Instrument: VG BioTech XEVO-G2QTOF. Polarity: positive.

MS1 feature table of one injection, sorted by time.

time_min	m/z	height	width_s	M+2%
10.46	148.061	2.4e2	1	-
10.46	188.955	1.3e2	2	-
10.46	91.010	1.1e2	2	-
10.47	255.213	3.3e2	3	-
10.47	130.051	2.4e2	3	-
10.47	284.266	2.0e2	1	-
10.47	91.505	1.7e2	1	-
10.47	297.243	1.2e2	3	-
10.47	439.190	1.2e2	4	-
10.47	355.098	1.2e2	1	-
10.47	281.245	1.6e2	2	-
10.47	141.986	1.5e2	4	-
10.48	110.019	1.8e2	2	-
10.48	190.959	1.7e2	2	-
10.49	301.219	2.7e2	3	-
10.49	253.213	1.3e2	2	-
10.49	141.982	3.1e2	3	-
10.49	255.206	1.7e2	1	-
10.50	163.035	3.0e2	2	-
10.50	114.017	1.6e2	2	-
10.50	255.235	1.5e2	1	-
10.50	132.530	1.2e2	6	-
10.50	163.040	2.5e2	4	-
10.50	190.956	1.2e2	3	-
10.51	130.048	2.2e2	3	-
10.51	255.229	1.3e2	5	-
10.51	148.062	2.3e2	3	-
10.52	91.504	3.1e2	4	-
10.52	148.058	2.4e2	10	-
10.55	147.932	2.7e2	3	-
10.55	140.996	1.7e2	6	-
10.55	85.076	1.6e2	4	-
10.55	110.022	1.6e2	3	-
10.55	163.034	2.1e2	4	-
10.55	283.252	2.0e2	3	-
10.56	284.913	2.1e2	5	-
10.56	141.978	1.8e2	2	-
10.56	149.928	1.2e2	2	-
10.57	255.235	2.5e2	4	-
10.57	267.270	2.3e2	1	-
10.58	91.502	2.9e2	4	-
10.58	160.982	2.4e2	1	-
10.58	163.039	1.8e2	2	-
10.58	141.986	1.4e2	6	-
10.58	149.932	1.3e2	1	-
10.58	186.984	2.4e2	6	-
10.59	182.960	3.0e2	1	-
10.59	281.247	1.5e2	3	-
10.59	111.117	1.3e2	3	-
10.61	85.074	1.3e2	3	-
10.62	110.020	1.5e2	5	-
10.62	94.045	1.3e2	3	-
10.62	101.070	2.3e2	2	-
10.63	190.957	1.7e2	1	-
10.63	267.270	2.3e2	2	-
10.63	160.984	1.2e2	3	-
10.64	140.995	3.4e2	3	-
10.64	171.148	1.4e2	1	-
10.65	224.989	1.7e2	2	-
10.65	91.503	2.5e2	1	-
10.65	85.078	1.4e2	2	-
10.65	281.244	1.5e2	3	-
10.66	182.960	2.7e2	2	-
10.66	171.151	1.7e2	1	-
10.66	114.015	1.6e2	6	-
10.67	182.985	1.6e2	1	-
10.67	158.958	1.3e2	1	-
10.68	223.988	3.5e2	2	-
10.68	132.530	2.2e2	4	-
10.68	130.051	1.4e2	6	-
10.68	190.958	1.3e2	1	-
10.69	284.262	1.4e2	2	-
10.69	182.962	2.0e2	3	-
10.69	286.908	1.1e2	4	-
10.70	143.956	1.4e2	5	-
10.70	281.248	1.2e2	5	-
10.72	131.531	2.9e2	3	-
10.72	171.146	1.6e2	3	-
10.73	141.982	3.0e2	4	-
10.74	284.912	3.5e2	3	-
10.74	283.267	3.3e2	3	-
10.74	148.060	1.9e2	3	-
10.74	130.046	1.4e2	2	-
10.74	156.988	2.8e2	3	-
10.74	85.075	1.6e2	5	-
10.74	182.960	1.2e2	5	-
10.75	223.984	1.8e2	2	-
10.75	153.126	1.5e2	4	-
10.75	110.019	3.4e2	1	-
10.75	354.404	1.4e2	2	-
10.76	255.230	2.5e2	1	-
10.76	131.536	1.7e2	2	-
10.76	156.990	1.4e2	3	-
10.76	190.952	1.4e2	1	-
10.77	224.166	2.7e2	1	-
10.77	160.979	1.6e2	1	-
10.78	91.505	2.2e2	2	-
10.78	149.932	1.8e2	3	-
10.78	297.245	1.3e2	1	-
10.78	112.519	3.0e2	2	-
10.78	297.239	1.4e2	3	-
10.79	186.984	1.4e2	2	-
10.79	255.232	2.3e2	2	-
10.80	190.957	1.6e2	2	-
10.80	607.263	2.1e2	3	-
10.80	188.957	1.4e2	15	-
10.81	284.908	2.3e2	2	-
10.81	607.254	1.7e2	3	-
10.81	91.505	1.4e2	2	-
10.82	186.978	1.6e2	1	-
10.82	113.018	1.2e2	2	-
10.82	445.288	1.1e2	4	-
10.82	255.227	2.6e2	2	-
10.82	153.136	1.4e2	2	-
10.82	113.014	1.1e2	2	-
10.82	377.327	1.2e2	1	-
10.82	223.988	2.2e2	2	-
10.82	139.990	1.4e2	2	-
10.83	279.231	1.8e2	2	-
10.83	614.481	1.3e2	1	-
10.83	227.197	1.2e2	2	-
10.84	190.952	1.6e2	3	-
10.84	275.260	1.6e2	3	-
10.84	282.278	1.5e2	4	-
10.85	128.105	1.8e2	3	-
10.85	213.218	1.2e2	4	-
10.86	85.078	2.1e2	2	-
10.86	391.290	2.0e2	5	-
10.86	139.986	1.7e2	8	-
10.86	790.595	1.2e2	4	-
10.86	136.061	1.1e2	7	-
10.86	137.133	1.5e2	4	-
10.89	445.122	2.1e2	3	-
10.89	254.152	1.8e2	3	-
10.89	144.984	1.6e2	3	-
10.89	182.961	1.4e2	7	-
10.89	113.017	1.3e2	6	-
10.89	335.198	1.2e2	4	-
10.90	223.984	2.3e2	3	-
10.90	299.258	2.2e2	4	-
10.90	449.116	1.6e2	4	-
10.90	297.240	3.4e2	7	-
10.90	373.257	3.2e2	6	-
10.90	265.252	3.1e2	13	-
10.90	280.267	2.9e2	3	-
10.90	227.201	2.5e2	5	-
10.90	465.370	2.2e2	4	-
10.90	123.116	2.0e2	6	-
10.90	422.387	1.8e2	3	-
10.90	187.125	1.6e2	4	-
10.90	321.212	1.4e2	2	-
10.90	636.415	1.4e2	6	-
10.90	614.473	1.3e2	5	-
10.90	109.522	1.2e2	5	-
10.90	279.098	1.1e2	5	-
10.91	333.292	2.1e2	4	-
10.91	97.101	1.9e2	2	-
10.91	723.482	1.7e2	3	-
10.91	378.337	1.7e2	4	-
10.91	378.357	1.6e2	4	-
10.91	351.189	1.2e2	3	-
10.91	95.084	1.2e2	7	-
10.91	461.306	1.1e2	4	-
10.92	263.234	3.2e2	3	-
10.92	411.210	2.8e2	4	-
10.92	223.987	2.5e2	3	-
10.92	614.491	2.3e2	7	-
10.92	381.079	2.0e2	3	-
10.92	298.250	1.9e2	2	-
10.92	927.246	1.6e2	2	-
10.92	255.206	1.5e2	2	-
10.92	355.283	1.5e2	5	-
10.92	111.117	1.5e2	12	-
10.92	137.129	1.3e2	5	-
10.92	165.165	1.3e2	3	-
10.92	352.334	1.3e2	3	-
10.92	247.242	1.1e2	3	-
10.92	811.511	1.1e2	5	-
10.92	591.386	3.5e2	13	-
10.92	635.408	2.8e2	5	-
10.92	235.205	2.3e2	6	-
10.92	723.462	1.8e2	2	-
10.92	269.284	1.6e2	2	-
10.92	153.139	1.3e2	2	-
10.92	504.343	1.3e2	13	-
10.93	547.354	3.2e2	6	-
10.93	599.412	3.0e2	3	-
10.93	633.427	2.6e2	2	-
10.93	394.352	2.5e2	3	-
10.93	615.402	2.2e2	4	-
10.93	617.429	1.7e2	5	-
10.93	443.328	1.4e2	4	-
10.93	139.110	1.3e2	6	-
10.94	635.418	3.4e2	5	-
10.94	352.325	2.6e2	4	-
10.94	658.520	2.0e2	2	-
10.94	616.414	1.8e2	4	-
10.94	109.100	1.8e2	6	-
10.94	200.164	1.6e2	5	-
10.94	89.507	1.6e2	7	-
